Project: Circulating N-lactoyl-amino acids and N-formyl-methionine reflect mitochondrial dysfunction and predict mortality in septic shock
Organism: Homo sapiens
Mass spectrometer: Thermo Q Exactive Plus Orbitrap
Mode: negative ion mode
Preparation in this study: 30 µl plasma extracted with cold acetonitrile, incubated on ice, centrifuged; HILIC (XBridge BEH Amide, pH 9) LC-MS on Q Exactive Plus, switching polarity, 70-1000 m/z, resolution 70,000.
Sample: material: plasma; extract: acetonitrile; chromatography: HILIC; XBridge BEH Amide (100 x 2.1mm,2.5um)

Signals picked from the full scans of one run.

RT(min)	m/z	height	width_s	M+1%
4.38	146.046	6.3e5	6	-
4.38	613.359	3.9e5	7	31
4.38	139.026	3.8e5	8	-
4.38	389.021	3.2e5	7	-
4.38	227.129	2.6e5	8	11
4.38	96.021	2.5e5	8	-
4.38	240.975	2.5e5	8	-
4.38	244.083	1.4e5	5	-
4.38	367.039	1.4e5	5	-
4.38	282.068	1.0e5	7	-
4.38	112.999	8.2e4	34	-
4.38	242.972	7.6e4	8	-
4.38	307.090	7.6e4	6	-
4.38	347.022	6.2e4	10	-
4.38	446.980	6.2e4	7	-
4.38	300.952	5.8e4	7	-
4.38	268.991	4.6e4	10	-
4.38	369.004	4.6e4	11	-
4.38	298.933	4.0e4	8	-
4.38	471.024	3.4e4	6	-
4.40	154.062	4.9e5	7	-
4.40	265.019	1.5e5	10	-
4.40	204.998	1.4e5	10	-
4.40	217.052	1.1e5	10	-
4.40	356.099	1.1e5	5	-
4.40	300.039	7.7e4	5	-
4.40	241.145	6.5e4	20	-
4.40	119.030	6.4e4	7	-
4.40	220.063	6.3e4	6	-
4.40	223.009	5.8e4	6	-
4.40	267.994	4.9e4	7	-
4.40	122.000	4.1e4	11	-
4.40	304.016	3.9e4	6	-
4.40	186.987	3.9e4	6	-
4.40	203.093	3.4e4	11	-
4.40	181.001	3.1e4	7	-
4.40	94.030	3.0e4	7	-
4.40	106.986	2.9e4	8	-
4.42	147.066	3.7e5	8	-
4.42	158.082	3.2e5	7	-
4.42	261.029	2.3e5	5	-
4.42	216.088	1.5e5	6	-
4.42	303.072	1.4e5	5	-
4.42	121.039	1.0e5	7	-
4.42	219.078	9.8e4	8	-
4.42	138.023	9.2e4	6	-
4.42	158.021	7.2e4	17	-
4.42	181.123	7.0e4	10	-
4.42	144.030	6.8e4	8	-
4.42	322.978	5.4e4	10	-
4.42	155.108	4.5e4	6	-
4.42	429.025	3.1e4	10	-
4.42	308.983	3.1e4	8	-
4.42	287.001	3.0e4	7	-
4.44	103.004	6.4e5	13	-
4.44	212.090	3.9e5	7	-
4.44	195.064	1.9e5	6	-
4.44	174.077	1.6e5	6	-
4.44	170.080	1.5e5	7	-
4.44	233.026	1.4e5	5	-
4.44	130.037	1.2e5	5	-
4.44	252.083	7.1e4	5	-
4.44	74.962	7.0e4	17	-
4.44	309.086	6.4e4	5	-
4.44	117.929	6.1e4	23	-
4.44	267.124	5.2e4	7	-
4.44	294.094	4.6e4	5	-
4.44	344.959	4.2e4	11	-
4.44	527.286	3.9e4	7	-
4.44	214.070	3.6e4	7	-
4.46	84.951	2.4e5	23	-
4.46	188.046	9.7e4	7	-
4.46	172.062	8.3e4	7	-
4.46	157.037	6.1e4	13	-
4.46	98.949	4.0e4	6	-
4.46	210.075	3.9e4	5	-
4.46	136.040	3.0e4	14	-
4.46	238.911	3.0e4	6	-
4.46	167.932	2.8e4	5	-
4.48	181.037	5.2e5	8	-
4.48	146.082	1.0e5	6	-
4.48	300.084	6.5e4	6	-
4.48	130.040	5.7e4	13	-
4.48	304.940	4.4e4	6	-
4.48	131.094	4.0e4	7	-
4.48	238.968	3.8e4	11	-
4.48	205.072	3.0e4	6	-
4.50	116.973	3.6e5	12	-
4.50	152.996	3.3e5	5	-
4.50	204.971	1.7e5	12	-
4.50	218.020	1.5e5	5	-
4.50	118.970	1.3e5	11	-
4.50	182.044	1.2e5	5	-
4.50	242.065	1.2e5	5	-
4.50	194.046	1.0e5	12	-
4.50	328.984	9.0e4	10	-
4.50	222.937	8.4e4	11	-
4.50	282.156	7.7e4	6	-
4.50	286.974	6.9e4	8	-
4.50	220.945	6.1e4	7	-
4.50	122.025	5.8e4	22	-
4.50	351.178	5.6e4	6	-
4.50	415.125	4.8e4	7	-
4.50	200.986	4.2e4	11	-
4.50	320.971	4.0e4	6	-
4.50	368.977	3.7e4	8	-
4.50	198.976	3.7e4	12	-
4.52	260.023	7.2e5	8	-
4.52	283.078	4.3e5	7	10
4.52	99.007	4.0e5	20	-
4.52	181.010	3.8e5	14	-
4.52	381.152	3.8e5	6	15
4.52	211.082	3.3e5	6	-
4.52	282.005	2.6e5	6	-
4.52	246.981	2.3e5	12	-
4.52	220.083	1.9e5	11	-
4.52	223.020	1.8e5	12	-
4.52	100.986	1.1e5	13	-
4.52	263.012	1.1e5	10	-
4.52	249.079	9.5e4	6	-
4.52	304.044	8.1e4	7	-
4.52	305.023	6.9e4	10	-
4.52	252.089	6.6e4	5	-
4.52	280.104	6.1e4	8	-
4.52	262.955	6.0e4	12	-
4.52	309.100	5.8e4	6	-
4.52	345.016	5.6e4	8	-
4.52	194.067	5.4e4	6	-
4.52	189.067	4.6e4	8	-
4.52	126.056	4.4e4	13	-
4.52	280.979	4.3e4	8	-
4.52	410.988	3.4e4	5	-
4.52	76.959	2.9e4	10	-
4.54	74.025	6.7e5	8	-
4.54	300.112	5.1e5	6	9
4.54	311.116	3.3e5	5	-
4.54	230.047	2.6e5	6	-
4.54	239.093	1.7e5	6	-
4.54	199.059	1.7e5	16	-
4.54	206.002	1.6e5	5	-
4.54	137.036	1.5e5	6	-
4.54	138.017	1.4e5	5	-
4.54	233.057	8.8e4	11	-
4.54	182.989	4.8e4	14	-
4.54	141.023	4.8e4	5	-
4.54	142.996	3.6e4	14	-
4.56	258.075	4.1e5	6	-
4.56	340.125	4.1e5	6	-
4.56	150.039	3.5e5	8	9
4.56	146.046	3.2e5	6	-
4.56	279.089	2.6e5	6	-
4.56	120.996	2.6e5	5	-
4.56	188.036	2.1e5	5	-
4.56	337.125	1.8e5	5	-
4.56	319.077	1.7e5	5	-
4.56	365.120	1.5e5	4	-
4.56	339.110	1.4e5	6	-
4.56	156.053	1.3e5	14	-
4.56	215.129	1.1e5	7	-
4.56	260.072	1.1e5	6	-
4.56	278.093	8.4e4	4	-
4.56	193.035	8.3e4	14	-
4.56	223.138	7.9e4	6	-
4.56	322.009	7.1e4	5	-
4.56	176.056	5.7e4	6	-
4.56	155.046	4.7e4	20	-
4.56	201.038	4.6e4	11	-
4.56	205.119	3.2e4	6	-
4.58	371.149	2.6e5	5	-
4.58	82.030	2.3e5	7	-
4.58	299.098	2.0e5	11	-
4.58	372.097	1.2e5	5	-
4.58	307.084	7.6e4	20	-
4.58	301.060	7.4e4	10	-
4.58	159.030	4.4e4	14	-
4.58	237.076	3.7e4	8	-
4.58	281.125	3.4e4	7	-
4.58	286.079	3.0e4	6	-
4.60	102.020	7.3e5	8	-
4.60	147.030	4.9e5	9	-
4.60	222.098	4.6e5	7	-
4.60	434.021	4.4e5	12	15
4.60	132.997	1.8e5	11	-
4.60	811.047	1.4e5	7	-
4.60	223.009	1.0e5	5	-
4.62	437.034	8.4e5	6	19
4.62	410.060	6.2e5	6	14
4.62	212.002	5.2e5	6	9
4.62	129.019	5.1e5	11	-
4.62	147.066	4.3e5	5	-
4.62	789.065	3.8e5	6	29
4.62	393.045	3.0e5	6	29
4.62	211.098	2.8e5	5	-
4.62	430.005	2.3e5	9	14
4.62	168.012	2.3e5	6	-
4.62	211.001	2.1e5	4	-
4.62	100.041	2.0e5	11	-
4.62	208.006	1.7e5	6	-
4.62	110.007	1.6e5	7	-
4.62	259.013	1.5e5	5	-
4.62	874.153	1.4e5	6	-
4.62	113.036	1.3e5	17	-
4.62	318.012	1.3e5	7	-
4.62	440.034	1.2e5	7	-
4.62	303.668	1.1e5	6	-
4.62	476.032	9.8e4	8	-
4.62	127.051	9.7e4	8	-
4.62	282.067	9.6e4	6	-
4.62	306.049	7.2e4	7	-
4.62	150.002	6.6e4	6	-
4.62	324.059	6.2e4	5	-
4.62	334.062	5.7e4	5	-
4.62	376.072	5.6e4	5	-
4.62	363.011	5.2e4	5	-
4.62	122.990	5.2e4	6	-
4.62	152.007	4.7e4	7	-
4.62	274.023	4.4e4	6	-
4.62	172.007	4.4e4	6	-
4.62	167.003	3.9e4	5	-
4.62	250.076	3.1e4	8	-
4.64	316.051	5.0e5	6	12
4.64	319.020	4.6e5	6	-
4.64	368.049	4.2e5	7	13
4.64	163.061	3.7e5	7	-
4.64	124.023	2.9e5	6	-
4.64	282.997	2.7e5	6	-
4.64	195.035	2.4e5	7	-
4.64	215.104	2.4e5	11	-
4.64	163.008	1.5e5	7	-
4.64	366.034	1.4e5	6	-
4.64	745.075	1.3e5	6	-
4.64	84.009	1.3e5	8	-
4.64	123.997	1.2e5	9	-
4.64	153.997	1.2e5	7	-
4.64	264.073	1.1e5	6	-
4.64	113.061	9.1e4	6	-
4.64	98.007	8.6e4	6	-
4.64	351.104	8.5e4	5	-
4.64	522.124	8.2e4	6	-
4.64	257.017	7.1e4	6	-
4.64	187.109	6.6e4	11	-
4.64	240.022	5.6e4	6	-
4.64	196.994	5.6e4	22	-
4.64	167.028	5.5e4	5	-
4.64	320.028	5.4e4	5	-
4.64	92.038	5.0e4	14	-
4.64	285.034	4.8e4	6	-
4.64	164.016	4.6e4	5	-
4.64	173.082	4.6e4	17	-
4.64	244.032	4.4e4	8	-
4.64	96.987	3.7e4	8	-
4.64	122.036	3.5e4	29	-
4.64	275.031	3.3e4	5	-
4.66	94.981	4.3e5	8	-
4.66	326.125	3.1e5	7	24
4.66	119.017	3.0e5	37	-
4.66	296.099	1.7e5	10	-
4.66	205.052	1.7e5	6	-
4.66	511.107	1.5e5	5	-
4.66	102.056	1.3e5	7	-
4.66	141.067	1.0e5	5	-
4.66	217.119	9.6e4	6	-
4.66	332.145	9.4e4	6	-
4.66	282.083	8.2e4	8	-
4.66	537.123	7.7e4	5	-
4.66	178.072	7.1e4	6	-
4.66	185.093	6.0e4	8	-
4.66	361.007	5.7e4	12	-
4.66	529.118	5.4e4	5	-
4.66	324.130	5.3e4	6	-
4.66	132.030	4.6e4	15	-
4.66	76.970	4.2e4	23	-
4.66	543.281	4.1e4	5	-
4.66	313.114	4.0e4	10	-
4.68	416.011	6.0e5	11	14
4.68	331.071	2.7e5	9	-
4.68	282.034	2.4e5	7	-
4.68	154.062	2.4e5	6	-
4.68	213.113	2.1e5	14	-
4.68	325.077	1.5e5	6	-
4.68	334.126	1.3e5	4	-
4.68	180.060	1.1e5	11	-
4.68	175.061	1.0e5	12	-
4.68	198.114	1.0e5	5	-
4.68	344.135	1.0e5	5	-
4.68	210.077	8.3e4	6	-
4.68	158.046	5.6e4	8	-
4.68	145.062	5.2e4	8	-
4.68	431.985	5.0e4	11	-
4.68	372.021	4.4e4	8	-
4.68	497.129	4.1e4	9	-
4.68	204.056	3.9e4	7	-
4.68	269.088	3.7e4	6	-
4.68	192.088	3.6e4	11	-
4.68	159.066	3.6e4	7	-
4.68	188.093	3.2e4	9	-
4.70	103.004	8.3e5	9	-
4.70	324.094	1.8e5	12	-
4.70	181.009	7.9e4	6	-
4.70	225.088	5.5e4	9	-
4.72	209.057	5.5e5	6	10
4.72	140.029	1.8e5	5	-
4.72	599.050	1.8e5	7	-
4.72	269.060	1.8e5	6	-
4.72	245.043	1.6e5	9	-
4.72	142.087	1.5e5	8	-
4.72	226.058	1.1e5	9	-
4.72	266.014	9.5e4	8	-
4.72	286.017	9.5e4	7	-
4.72	283.079	6.9e4	6	-
4.72	247.041	5.0e4	7	-
4.72	141.011	4.5e4	24	-
4.72	373.044	3.3e4	8	-
4.74	204.014	4.5e5	8	-
4.74	577.068	4.4e5	7	25
4.74	403.122	1.7e5	5	-
4.74	490.072	1.3e5	7	-
4.74	533.078	9.9e4	8	-
4.74	199.098	9.8e4	7	-
4.74	469.057	7.6e4	6	-
4.74	189.077	6.9e4	5	-
4.74	244.006	6.0e4	7	-
4.74	362.096	4.6e4	7	-
4.74	137.024	4.4e4	43	-
4.74	141.023	3.8e4	7	-
4.76	222.135	7.1e5	9	-
4.76	311.666	1.4e5	5	-
4.76	409.035	7.6e4	6	-
4.76	867.178	6.1e4	6	-
4.76	845.197	6.0e4	6	-
4.76	782.089	5.7e4	5	-
4.76	199.072	4.5e4	5	-
4.76	205.044	3.8e4	6	-
4.76	116.025	3.5e4	15	-
4.78	103.004	7.3e5	9	5
4.78	87.009	7.0e5	23	-
4.78	468.171	5.7e5	6	-
4.78	592.075	3.6e5	7	21
4.78	214.102	3.4e5	6	-
4.78	385.088	3.4e5	7	15
4.78	262.070	3.0e5	7	-
4.78	327.066	2.4e5	8	-
4.78	157.026	2.0e5	7	-
4.78	322.065	1.8e5	5	-
4.78	211.002	1.6e5	6	-
4.78	339.056	1.5e5	9	-
4.78	93.010	1.4e5	56	-
4.78	397.116	1.4e5	6	-
4.78	561.120	1.2e5	6	-
4.78	163.040	1.1e5	6	-
4.78	107.050	8.8e4	5	-
4.78	90.010	7.5e4	50	-
4.78	590.109	7.2e4	5	-
4.78	241.988	6.9e4	7	-
4.78	123.902	6.6e4	25	-
4.78	198.023	6.2e4	8	-
4.78	157.050	6.0e4	16	-
4.78	106.044	5.8e4	5	-
4.78	608.049	5.5e4	5	-
4.78	162.023	5.5e4	8	-
4.78	202.049	4.9e4	6	-
4.78	205.119	4.6e4	6	-
4.78	338.060	4.5e4	8	-
4.78	181.064	4.2e4	6	-
4.78	797.095	3.5e4	5	-
4.78	396.120	3.3e4	5	-
4.78	332.080	3.1e4	5	-
4.79	365.071	6.9e5	7	11
4.79	82.954	6.6e5	19	-
4.79	264.035	4.5e5	9	-
4.79	360.130	4.5e5	6	18
4.79	111.031	3.9e5	8	-
4.79	112.015	3.5e5	8	-
4.79	140.023	2.3e5	8	-
4.79	324.072	1.7e5	6	-
4.79	403.027	1.7e5	7	-
4.79	239.991	1.5e5	9	-
4.79	287.077	1.3e5	5	-
4.79	612.227	1.1e5	6	-
4.79	305.039	8.9e4	6	-
4.79	373.126	7.7e4	7	-
4.79	166.029	6.6e4	5	-
4.79	136.040	5.6e4	5	-
4.79	196.061	5.5e4	5	-
4.79	158.939	5.2e4	7	-
4.79	134.047	4.8e4	39	-
4.81	71.014	7.0e5	7	4
4.81	122.000	2.9e5	11	-
4.81	736.131	2.9e5	5	33
4.81	166.003	2.0e5	8	-
4.81	217.083	1.5e5	6	-
4.81	541.265	1.3e5	6	-
4.81	171.066	9.6e4	6	-
4.81	547.083	8.6e4	8	-
4.81	117.929	8.3e4	15	-
4.81	806.213	5.1e4	5	-
4.81	180.062	4.9e4	7	-
4.81	281.957	4.6e4	7	-
4.81	346.038	4.0e4	8	-
4.81	184.019	4.0e4	12	-
